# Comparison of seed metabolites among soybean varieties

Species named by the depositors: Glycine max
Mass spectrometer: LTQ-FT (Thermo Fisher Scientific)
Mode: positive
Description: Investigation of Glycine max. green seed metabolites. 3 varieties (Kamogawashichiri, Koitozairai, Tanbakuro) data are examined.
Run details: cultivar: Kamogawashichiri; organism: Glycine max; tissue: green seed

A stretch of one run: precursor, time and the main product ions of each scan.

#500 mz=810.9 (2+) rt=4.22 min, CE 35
very strong, >60%: 736.6 680.2. medium, 5-25%: 737.6 1164.5 788.1 722.7 666.1 681.2 1165.6 1065.5 727.6 1221.6 789.1 1222.6. weak, <5%: 793.1 1066.5 679.5 994.6 667.1 723.6 308.3 995.5 728.5 793.9 794.7 1223.6 456.4 672.2.

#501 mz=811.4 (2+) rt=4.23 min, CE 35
very strong, >60%: 736.7. strong, 25-60%: 680.5 679.8. medium, 5-25%: 1164.6 737.5 788.2 666.1 722.6 1165.6 1065.5 1221.6 793.2 794.1 727.7 789.0 681.5. weak, <5%: 1222.7 1066.6 994.5 723.8 738.1 626.5 666.9 421.4 1166.7 1223.7 1067.6 538.4.

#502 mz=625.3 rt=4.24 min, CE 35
very strong, >60%: 607.4 413.3. strong, 25-60%: 608.5. medium, 5-25%: 414.4 395.3 593.5 594.3 195.2. weak, <5%: 381.2 396.4 382.3 411.4 448.1 415.5 334.5 319.5 353.1 450.5 564.2 609.4 576.4 577.4 322.1 289.5 363.3 531.4 436.5.

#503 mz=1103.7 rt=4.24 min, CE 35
very strong, >60%: 665.4. strong, 25-60%: 666.4 1043.4 1083.6. medium, 5-25%: 1044.5 647.3 485.5 1084.6 607.4 486.4 892.4 1045.6 893.3 891.7 391.3 667.4 1085.6 339.3 648.4 536.2 633.3 504.4. weak, <5%: 632.1 859.7 745.4 372.3 537.4 608.3.

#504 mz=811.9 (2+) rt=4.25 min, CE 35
very strong, >60%: 736.5 680.1 737.1. strong, 25-60%: 1164.6 788.1. medium, 5-25%: 666.1 723.1 1165.6 681.0 722.4 1221.6 1065.5 793.5 738.1 1066.6 789.0 994.5 727.6 1222.6 538.3 728.4 667.0. weak, <5%: 1166.7 681.7 995.5 308.3 1223.7 439.3.

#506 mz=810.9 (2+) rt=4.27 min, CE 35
very strong, >60%: 736.4 737.1 680.1. strong, 25-60%: 1164.5 666.6 788.1. medium, 5-25%: 1165.6 722.4 681.0 665.9 1065.6 1221.6 727.9 793.3 1222.5 723.3 1066.6 994.5 538.4 1166.7 789.2 308.3 738.0. weak, <5%: 1067.6 794.0 995.4 728.9 671.2.

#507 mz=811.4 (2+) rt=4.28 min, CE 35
very strong, >60%: 736.7. strong, 25-60%: 680.1 737.6. medium, 5-25%: 1164.7 666.1 722.7 681.1 788.7 1165.6 1065.5 1221.5 787.8 793.3 1222.6 794.0 1066.7. weak, <5%: 727.7 994.6 667.0 1166.6 308.2 1223.7 538.3 456.2 723.5 728.4 780.0 995.6.

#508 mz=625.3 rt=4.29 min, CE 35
very strong, >60%: 607.3. strong, 25-60%: 413.3 608.3. medium, 5-25%: 395.3 414.4 593.3 411.3 609.3. weak, <5%: 448.3 381.3 396.3 594.4 382.8 352.6 383.4 322.4 295.3 195.1 591.4 363.2 450.5 368.5 294.3 520.9 567.2 338.4 415.2 449.1.

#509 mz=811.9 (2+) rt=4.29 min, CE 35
very strong, >60%: 736.7. strong, 25-60%: 680.1. medium, 5-25%: 737.6 1164.6 788.2 722.6 666.2 681.1 1165.6 1221.6 1065.5 727.9 793.6 1066.6. weak, <5%: 792.9 994.5 667.0 1222.7 1166.7 789.0 723.6 308.3 456.3 1223.8 780.6 671.3 1358.8 538.5.

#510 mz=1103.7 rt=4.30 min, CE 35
very strong, >60%: 665.3. strong, 25-60%: 1043.5 666.3 647.3 1083.7. medium, 5-25%: 892.3 486.3 1044.4 607.4 1084.7 485.3 893.3 339.4 1045.5 667.4 632.3 608.4 504.4 648.5. weak, <5%: 859.4 536.5 1085.7 514.5 487.1 833.8 598.6 357.3 372.2.

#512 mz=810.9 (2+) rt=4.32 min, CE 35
very strong, >60%: 736.7 680.1. medium, 5-25%: 1164.7 722.7 788.1 666.1 737.7 681.0 1165.6 1065.5 793.3 1221.6 1222.7 994.7 667.0 728.0. weak, <5%: 1166.6 1066.7 789.1 723.5 995.7 308.3 1067.7 456.4 1181.6 996.7 738.5 538.5.

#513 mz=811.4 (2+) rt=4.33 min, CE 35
very strong, >60%: 736.6. strong, 25-60%: 679.8 680.6. medium, 5-25%: 737.6 722.7 1164.6 1165.5 666.5 788.6 793.1 665.8 1065.5 787.9 1222.7 1221.6 723.6 728.5. weak, <5%: 994.5 681.5 727.6 1066.6 794.2 1166.6 795.4 308.2 671.7 1223.8 510.4.

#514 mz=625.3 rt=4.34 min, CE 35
very strong, >60%: 607.3. strong, 25-60%: 413.3 608.5. medium, 5-25%: 395.3 593.5 411.3 414.4 396.4 381.4 592.9. weak, <5%: 609.5 382.4 363.2 577.6 412.2 594.5 436.3 448.3 354.2 336.5 321.5 332.3 231.1 322.4 320.2 338.2 380.7 591.3.

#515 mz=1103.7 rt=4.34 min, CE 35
very strong, >60%: 665.3. strong, 25-60%: 1043.4 666.4. medium, 5-25%: 1083.6 647.3 607.3 1084.8 667.5 485.2 892.5 1044.4 486.4 891.7 648.4 1045.5 834.4 608.4 893.5 1085.8 835.4. weak, <5%: 1073.7 632.4 536.3 487.4 860.7 504.2 988.5 514.3.

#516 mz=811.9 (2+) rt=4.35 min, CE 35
very strong, >60%: 737.1 736.4 680.1. strong, 25-60%: 1164.6 788.2 722.7. medium, 5-25%: 666.7 793.6 1165.6 681.0 665.9 1065.5 727.7 1221.6 738.2 1222.7 994.5 789.0 1166.7. weak, <5%: 1066.5 728.4 308.3 681.8 995.5 723.7 792.8 794.6 456.4.

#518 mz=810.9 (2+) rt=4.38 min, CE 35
very strong, >60%: 736.7 680.1. medium, 5-25%: 666.2 1164.6 737.6 788.2 722.7 1165.6 681.1 1065.6 1221.6 793.1 1222.7 794.1 1066.6 667.3. weak, <5%: 727.7 994.5 789.0 723.7 1166.6 456.3 714.3 995.6 308.3 538.4 658.1 682.2.

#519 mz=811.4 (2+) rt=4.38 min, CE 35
very strong, >60%: 736.6. strong, 25-60%: 680.1. medium, 5-25%: 737.5 722.7 1164.6 666.1 788.2 1165.6 681.1 1221.6 1065.5 793.3 789.2 1222.7. weak, <5%: 794.1 1066.5 1166.7 723.6 728.2 994.5 682.3 995.6 667.0 1223.7 456.3 780.3 308.3 538.4.

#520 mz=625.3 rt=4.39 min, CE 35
very strong, >60%: 607.3. strong, 25-60%: 413.3 608.3. medium, 5-25%: 593.3 414.3 395.2 594.5 412.4 411.2. weak, <5%: 450.3 609.3 382.4 349.4 396.3 354.2 381.2 318.2 352.3 590.9 448.3 449.4 372.3 195.2 436.4 379.0 331.4 335.3 534.1.

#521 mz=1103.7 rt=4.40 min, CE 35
very strong, >60%: 665.3. strong, 25-60%: 666.5 1043.6. medium, 5-25%: 1044.6 1083.7 647.5 485.3 1084.7 486.3 607.5 892.5 339.3 893.5 667.5 891.8 648.5 608.4 859.5. weak, <5%: 834.5 1045.6 632.5 971.7 536.0 874.4 1085.7 833.2 649.3 504.3.

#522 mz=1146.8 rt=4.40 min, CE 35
very strong, >60%: 1101.4. medium, 5-25%: 1102.4 665.3. weak, <5%: 1107.5 892.2 1083.7 1087.9 610.5 1115.3.

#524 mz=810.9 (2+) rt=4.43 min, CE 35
very strong, >60%: 736.6 680.1. medium, 5-25%: 737.6 1164.6 666.2 788.2 1165.7 681.0 1221.6 1065.6 723.1 793.7 722.4 1222.7 727.7. weak, <5%: 789.2 1066.6 994.5 793.0 1166.7 308.3 667.0 728.6 456.3 995.5 682.2 1223.8 671.2.

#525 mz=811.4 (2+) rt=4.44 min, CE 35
very strong, >60%: 680.1 737.1 736.4. strong, 25-60%: 788.1 722.7 1164.6. medium, 5-25%: 793.3 1065.6 666.6 1165.6 738.0 1221.6 681.1 665.8 1222.6 789.0 723.7 1066.6 794.2 728.2 538.4 1223.6 1166.6 727.3. weak, <5%: 682.2 994.4 421.4 308.2.

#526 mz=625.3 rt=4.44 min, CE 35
very strong, >60%: 607.3. strong, 25-60%: 413.3 608.3. medium, 5-25%: 395.3 593.5 411.2 414.4 381.3. weak, <5%: 609.3 354.3 450.4 448.2 594.6 382.2 238.2 336.3 195.3 356.2 324.4 396.3 566.3 578.7 224.0 190.0 353.5 349.9 321.3 436.5.

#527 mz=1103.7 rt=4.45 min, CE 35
very strong, >60%: 665.3. strong, 25-60%: 1043.4 666.3. medium, 5-25%: 1044.5 647.3 1084.6 1083.6 486.3 485.4 892.5 607.4 648.4 893.4 632.4 608.5 487.3 746.5 891.4 514.4. weak, <5%: 1045.5 536.3 835.5 1085.7 667.4 391.3 834.5 649.4 339.3.

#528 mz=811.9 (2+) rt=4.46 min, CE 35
very strong, >60%: 736.6. strong, 25-60%: 680.1. medium, 5-25%: 737.6 1164.7 722.7 666.1 681.0 793.3 788.7 787.9 1165.6 1065.6. weak, <5%: 1221.5 1066.6 1166.6 1222.6 727.7 667.0 994.5 723.7 308.2 728.6 794.5 780.3 995.5 671.6 439.2 1067.6.

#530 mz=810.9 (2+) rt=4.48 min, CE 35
very strong, >60%: 736.6. strong, 25-60%: 680.1. medium, 5-25%: 737.6 1164.7 788.6 681.1 1165.6 666.6 1221.6 665.8 1065.5 722.5 793.2 787.9 723.1 727.8 994.5. weak, <5%: 1066.6 1222.6 794.1 1166.6 995.6 779.9 308.2 789.8 538.3 456.2 713.7.

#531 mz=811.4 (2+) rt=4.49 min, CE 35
very strong, >60%: 736.6 680.1. strong, 25-60%: 737.6. medium, 5-25%: 1164.6 788.2 666.2 722.7 681.0 1165.6 727.8 1065.5 1221.7 793.6 994.5 1166.7. weak, <5%: 1222.6 723.6 728.6 1066.6 667.1 308.3 792.9 995.5 1223.7 1136.7 538.2 671.2 996.8.

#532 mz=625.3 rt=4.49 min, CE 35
very strong, >60%: 607.3. strong, 25-60%: 413.2 608.5. medium, 5-25%: 395.4 593.5 414.3 381.4 411.4. weak, <5%: 195.1 415.3 320.3 352.2 594.4 353.5 322.4 396.4 363.2 364.3 578.7 356.4 561.5 436.3 575.2 236.3 321.4 354.2 383.2 576.1.

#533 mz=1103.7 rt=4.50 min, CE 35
very strong, >60%: 665.3. strong, 25-60%: 666.4 1043.5 647.4. medium, 5-25%: 1083.7 1044.6 607.4 485.3 892.4 1084.8 486.4 893.5 834.4 648.3 891.6 339.3 536.4 667.4 835.5 1073.7 859.3. weak, <5%: 487.3 504.4 875.6 745.4 1045.6 608.2 537.3.

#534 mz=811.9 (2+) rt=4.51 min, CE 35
very strong, >60%: 737.1 736.4 680.1. strong, 25-60%: 1164.6. medium, 5-25%: 788.1 666.2 722.7 1165.6 1065.6 681.1 1222.6 1221.6 727.7 788.9 793.2 1066.6 793.9 1166.6 723.5 994.5. weak, <5%: 728.6 308.3 439.2 1223.7 1224.8 421.4 1359.6 1067.7.

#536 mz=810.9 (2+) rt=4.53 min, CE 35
very strong, >60%: 736.6 680.1. medium, 5-25%: 666.1 1164.5 737.6 788.1 681.2 1165.5 1065.5 793.7 722.6 1221.6 1222.6 723.3 789.1. weak, <5%: 727.7 728.4 994.6 1066.6 1166.7 308.3 667.0 1223.6 671.3 792.9 995.6 439.3 780.6.

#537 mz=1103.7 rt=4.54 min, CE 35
very strong, >60%: 665.4. strong, 25-60%: 1043.4 666.4. medium, 5-25%: 1083.6 1044.5 1084.6 892.5 647.4 607.3 485.4 486.3 893.5 667.4 608.5 648.6 598.4 834.3 1045.4 536.2 339.3 745.4. weak, <5%: 859.5 817.6 891.5 1073.3 579.6 894.3 514.3.

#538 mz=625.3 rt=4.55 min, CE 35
very strong, >60%: 607.4. strong, 25-60%: 413.3 608.4. medium, 5-25%: 593.4 411.4 414.4 395.4 381.2 594.3 396.5 609.2 195.1. weak, <5%: 576.5 353.3 224.3 591.2 444.9 382.5 610.6 605.6 448.3 336.3 339.6 322.4 227.3 354.3 363.4 320.4.

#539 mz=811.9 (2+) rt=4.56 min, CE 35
very strong, >60%: 737.1 736.4 680.1. strong, 25-60%: 788.2 1164.5. medium, 5-25%: 1165.5 666.2 681.0 793.6 723.2 722.4 1221.6 727.7 738.0 1066.6 789.1 1065.6 1222.6 792.9 994.5 456.3. weak, <5%: 1166.7 794.5 728.6 667.1 308.3 995.6 780.5.

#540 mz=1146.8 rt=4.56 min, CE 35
very strong, >60%: 1101.4. medium, 5-25%: 1102.5 892.5 665.4. weak, <5%: 1043.4 859.6 1086.8 1083.8 598.2 929.1 607.6.

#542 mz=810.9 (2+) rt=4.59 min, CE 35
very strong, >60%: 736.6. strong, 25-60%: 680.1. medium, 5-25%: 1164.6 666.2 722.6 788.2 681.0 1165.7 737.4 793.3 1221.6 1065.5 794.1 1222.6 738.1 727.7 1066.6 1166.7. weak, <5%: 723.5 728.4 994.4 667.2 671.2 789.2 995.5 1358.6 308.3 609.5.

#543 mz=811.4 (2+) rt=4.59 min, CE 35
very strong, >60%: 736.7. strong, 25-60%: 679.9 680.5 737.7. medium, 5-25%: 788.1 1164.6 722.6 665.9 1165.6 1221.6 666.6 1065.4 1222.7 793.3 728.0 1166.6. weak, <5%: 1066.5 994.5 723.6 789.2 308.3 681.6 1223.6 794.2 456.2 439.2 995.5 1067.4.

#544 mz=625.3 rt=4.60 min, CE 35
very strong, >60%: 607.4. strong, 25-60%: 413.3. medium, 5-25%: 608.3 395.2 593.3 414.3 381.3 411.3 195.1. weak, <5%: 594.4 396.4 581.2 294.2 609.5 321.3 292.4 450.5 324.2 449.4 597.3 322.0 572.3 349.0 304.2 436.3 379.3 576.4 286.1.

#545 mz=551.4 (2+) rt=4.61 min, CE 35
very strong, >60%: 778.3 324.2. strong, 25-60%: 779.4. medium, 5-25%: 988.6 989.6 632.4 859.5 494.9 860.6 390.0 380.8 325.3 780.4 486.3 536.4 970.4 874.8. weak, <5%: 210.1 391.1 665.3 412.3 922.4 211.3 438.2 185.1 666.5 761.3 397.2.

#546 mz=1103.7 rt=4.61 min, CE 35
very strong, >60%: 665.3. strong, 25-60%: 1043.5 666.3. medium, 5-25%: 1044.5 647.5 1083.6 485.3 892.3 607.2 1084.6 667.5 486.2 1045.6 648.4 632.4. weak, <5%: 893.3 608.5 339.3 746.3 859.3 514.2 874.5 745.4 894.4 1085.5 834.4 505.6 536.3.

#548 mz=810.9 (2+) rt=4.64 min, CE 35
very strong, >60%: 736.6. strong, 25-60%: 679.8 680.4 737.6. medium, 5-25%: 1164.6 788.2 722.6 666.5 681.1 1221.6 1165.6 665.8 1065.6 1222.6 793.1 994.6. weak, <5%: 728.0 1066.5 793.9 723.4 439.1 995.5 1223.5 1166.7 727.3 308.4 779.9 1136.7.

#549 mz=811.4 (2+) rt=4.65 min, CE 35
very strong, >60%: 736.4 680.1 737.1. strong, 25-60%: 722.6 1164.6 788.2. medium, 5-25%: 681.0 665.9 1165.6 1065.6 666.7 1221.7 727.7 793.1 1222.7 1166.6 1066.6 723.6 994.6 794.1 671.4. weak, <5%: 788.9 1067.5 789.7 995.5 691.2 780.5 714.0.

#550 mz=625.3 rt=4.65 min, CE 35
very strong, >60%: 607.3 413.3. strong, 25-60%: 608.5. medium, 5-25%: 395.3 593.4 414.3 381.3 411.4 594.4 450.4 576.5 195.2. weak, <5%: 353.4 604.4 294.3 292.1 396.3 448.2 591.1 324.4 609.3 363.4 278.1 354.5 318.3 322.2 436.3 350.2.

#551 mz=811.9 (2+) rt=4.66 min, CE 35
very strong, >60%: 736.6. strong, 25-60%: 680.6 679.9. medium, 5-25%: 1164.6 737.6 788.1 722.7 666.7 793.2 1221.6 1065.6 1165.7 665.8 794.2. weak, <5%: 1222.8 1166.6 1066.5 788.9 728.1 994.4 671.7 308.2 681.7 790.0 1358.7 727.5 723.6 780.6.

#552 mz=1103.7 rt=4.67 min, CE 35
very strong, >60%: 665.3. strong, 25-60%: 1043.5 666.3. medium, 5-25%: 1083.6 892.5 1044.5 647.4 1084.8 536.5 648.4 486.4 834.5 667.1 893.5 608.4 1045.5 514.1 859.5 485.4 607.3 1085.8 745.6. weak, <5%: 891.6 632.9 487.3 598.4 403.0 1087.0.

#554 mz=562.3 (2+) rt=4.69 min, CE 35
very strong, >60%: 533.6. strong, 25-60%: 534.6. medium, 5-25%: 400.6 475.1 531.7 856.5 554.1 532.7 857.5 432.5 553.3 476.1 799.4 401.5. weak, <5%: 307.3 441.2 484.1 800.4 858.5 498.0 524.7 896.6 442.1 897.6 522.8 859.5 210.3 343.4.

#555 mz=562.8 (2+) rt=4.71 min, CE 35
very strong, >60%: 533.6. strong, 25-60%: 534.6. medium, 5-25%: 531.7 553.6 400.5 475.1 856.5 857.6 476.1 433.0 432.3. weak, <5%: 532.5 441.4 799.5 401.5 307.3 800.5 484.2 554.5 858.6 541.3 897.5 896.5 210.2 343.5 498.0 540.4 535.4.

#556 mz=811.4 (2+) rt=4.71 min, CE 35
very strong, >60%: 736.7. strong, 25-60%: 680.1. medium, 5-25%: 1164.7 681.0 788.2 666.1 722.5 737.4 1165.6 723.1 1065.4 788.9 727.7 793.3 794.3. weak, <5%: 1221.6 738.2 995.6 308.4 994.6 1222.6 1166.6 611.5 671.9 682.8 1066.6 538.5 728.7.

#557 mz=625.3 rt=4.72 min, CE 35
very strong, >60%: 607.3. strong, 25-60%: 413.4 608.4. medium, 5-25%: 395.3 593.4 414.3 381.3 195.0 578.6 594.4 396.2 411.3. weak, <5%: 448.3 363.2 364.3 294.3 382.3 451.2 292.3 227.2 556.3 609.3 293.4 562.3 336.4 321.4 436.4 412.1.

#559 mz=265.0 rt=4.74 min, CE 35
very strong, >60%: 224.0. medium, 5-25%: 241.8 225.0. weak, <5%: 243.0.

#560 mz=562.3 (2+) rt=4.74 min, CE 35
very strong, >60%: 533.7. strong, 25-60%: 534.7 531.7. medium, 5-25%: 553.7 400.5 475.2 856.5 857.6 484.0 799.4 476.1 858.5 532.6 433.1 432.3. weak, <5%: 307.3 401.3 210.2 554.5 441.1 442.0 540.6 800.4 801.6 343.2 685.5 535.6 485.1.
